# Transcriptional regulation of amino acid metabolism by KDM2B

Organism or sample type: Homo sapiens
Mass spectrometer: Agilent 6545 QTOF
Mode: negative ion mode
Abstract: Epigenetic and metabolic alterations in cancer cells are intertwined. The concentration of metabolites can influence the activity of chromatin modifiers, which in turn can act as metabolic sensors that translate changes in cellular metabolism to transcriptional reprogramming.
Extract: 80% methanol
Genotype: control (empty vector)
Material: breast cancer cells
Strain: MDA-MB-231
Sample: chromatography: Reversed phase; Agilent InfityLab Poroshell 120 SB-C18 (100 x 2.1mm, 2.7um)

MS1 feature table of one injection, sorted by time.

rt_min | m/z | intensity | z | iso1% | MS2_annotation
1.64 | 261.0728 | 5.4e5 | 1 | 12 |
1.64 | 342.0534 | 4.5e5 | - | - |
1.66 | 306.0764 | 1.9e8 | 1 | 11 |
1.66 | 613.1605 | 3.6e7 | 1 | 25 |
1.66 | 338.0660 | 1.3e7 | 1 | 11 |
1.66 | 920.2427 | 2.9e6 | 1 | 40 |
1.66 | 645.1489 | 1.3e6 | 1 | 22 |
1.66 | 304.0610 | 1.2e6 | - | - |
1.66 | 354.0615 | 1.1e6 | 1 | 13 |
1.66 | 231.0617 | 1.0e6 | 1 | 9 |
1.66 | 336.0508 | 6.4e5 | - | - | C10H14N3O8S-
1.66 | 1073.7865 | 6.1e5 | 2 | 100 |
1.66 | 643.1711 | 4.7e5 | 1 | 30 |
1.67 | 174.0396 | 2.0e7 | 1 | 6 |
1.67 | 272.0887 | 1.3e6 | 1 | 11 | C10H14N3O6-
1.67 | 322.0718 | 1.0e6 | 1 | 8 |
1.67 | 481.1240 | 6.5e5 | 1 | 24 |
1.67 | 288.0656 | 5.6e5 | 1 | 13 | C10H14N3O5S-
1.67 | 130.0497 | 5.1e5 | - | - |
1.69 | 662.1027 | 6.6e6 | 1 | 26 |
1.69 | 969.1842 | 3.7e6 | 1 | 40 |
1.69 | 119.0334 | 4.7e5 | - | - |
1.69 | 694.1288 | 4.4e5 | 1 | 30 |
1.70 | 89.0228 | 2.4e8 | 1 | 4 |
1.70 | 187.0408 | 1.3e7 | 1 | 7 |
1.70 | 186.0445 | 3.7e6 | - | - |
1.70 | 87.0072 | 9.0e5 | - | - |
1.70 | 540.0527 | 8.7e5 | 1 | 24 |
1.70 | 179.0552 | 5.5e5 | - | - |
1.71 | 813.0718 | 5.6e5 | - | - |
1.71 | 991.1659 | 4.6e5 | 1 | 32 |
1.71 | 148.0424 | 4.4e5 | - | - |
1.72 | 698.0787 | 6.5e5 | 1 | 27 |
1.72 | 364.0352 | 6.2e5 | - | - |
1.72 | 173.0253 | 6.0e5 | - | - |
1.72 | 329.0614 | 5.8e5 | - | - |
1.72 | 657.1254 | 5.5e5 | - | - |
1.73 | 201.0370 | 3.0e6 | 1 | 6 |
1.73 | 386.0166 | 4.6e5 | - | - |
1.73 | 115.0193 | 4.2e5 | - | - |
1.74 | 147.0286 | 5.9e6 | - | - | C5H7O5-
1.74 | 217.0823 | 1.7e6 | 1 | 11 |
1.74 | 245.0469 | 9.6e5 | - | - |
1.74 | 401.0160 | 9.0e5 | 1 | 12 |
1.74 | 129.0180 | 6.9e5 | - | - |
1.74 | 148.9789 | 4.9e5 | - | - |
1.76 | 157.0105 | 1.7e6 | 1 | 6 |
1.76 | 520.0862 | 7.3e5 | 1 | 16 |
1.77 | 167.0199 | 2.1e6 | 1 | 7 |
1.77 | 303.0328 | 5.3e5 | - | - |
1.77 | 289.0371 | 5.1e5 | - | - |
1.78 | 191.0191 | 5.7e7 | 1 | 7 |
1.78 | 111.0074 | 1.9e6 | 1 | 6 |
1.78 | 405.0281 | 1.1e6 | 1 | 17 |
1.79 | 248.9784 | 1.5e6 | 1 | 7 |
1.79 | 527.9708 | 7.7e5 | 1 | 12 |
1.79 | 259.0067 | 6.5e5 | - | - | C7H8NaO9-
1.79 | 270.9600 | 5.4e5 | 1 | 6 |
1.81 | 507.1395 | 7.2e5 | 1 | 22 |
1.83 | 92.9265 | 7.1e5 | - | - |
1.84 | 102.9553 | 6.1e5 | - | - |
1.84 | 94.9235 | 5.3e5 | - | - |
1.85 | 168.0656 | 2.4e6 | 1 | 10 | C8H10NO3-
1.87 | 468.1295 | 1.0e7 | 1 | 19 |
1.87 | 490.1109 | 1.2e6 | 1 | 18 |
1.89 | 290.0886 | 3.7e6 | 1 | 12 | C11H16NO8-
1.94 | 128.0340 | 2.1e8 | 1 | 6 |
1.94 | 257.0782 | 1.3e7 | 1 | 10 | C10H13N2O6-
1.94 | 279.0596 | 9.4e6 | 1 | 10 |
1.94 | 164.0107 | 1.8e6 | 1 | 6 |
1.94 | 226.0114 | 1.6e6 | 1 | 6 | C5H9NO7P-
1.94 | 430.0837 | 8.1e5 | 1 | 18 |
1.95 | 247.9939 | 6.5e5 | 1 | 9 | C5H8NNaO7P-
1.95 | 232.0266 | 5.0e5 | 1 | 7 |
1.97 | 422.0882 | 1.3e7 | 1 | 15 |
1.97 | 173.0081 | 2.7e6 | - | - |
1.97 | 185.9928 | 2.3e6 | 1 | 8 |
1.97 | 196.0221 | 2.1e6 | 1 | 7 |
1.97 | 444.0700 | 2.0e6 | 1 | 14 |
2.00 | 160.0605 | 2.0e6 | - | - |
2.03 | 217.1187 | 2.4e6 | 1 | 9 |
2.03 | 378.0982 | 2.1e6 | 1 | 15 |
2.03 | 485.1016 | 4.0e5 | 1 | 16 |
2.06 | 611.1447 | 3.0e7 | 1 | 26 |
2.06 | 633.1262 | 3.1e6 | 1 | 25 |
2.07 | 188.0554 | 7.9e7 | 1 | 8 | C7H10NO5-
2.07 | 115.0023 | 3.5e6 | 1 | 5 |
2.07 | 377.1204 | 1.5e6 | - | - |
2.07 | 144.0654 | 1.2e6 | - | - |
2.07 | 399.1016 | 9.0e5 | 1 | 16 |
2.07 | 256.0433 | 8.4e5 | 1 | 10 |
2.07 | 210.0375 | 4.4e5 | 1 | 8 |
2.09 | 170.0449 | 8.5e5 | 1 | 6 |
2.09 | 246.0148 | 7.8e5 | - | - |
2.10 | 318.0769 | 1.1e6 | 1 | 18 |
2.10 | 208.0276 | 9.2e5 | 1 | 7 | C6H10NO5S-
2.12 | 151.0250 | 1.1e6 | 1 | 5 |
2.12 | 432.1253 | 4.7e5 | 1 | 21 |
2.13 | 180.0657 | 1.5e7 | 1 | 10 |
2.13 | 243.0618 | 2.1e6 | 1 | 10 |
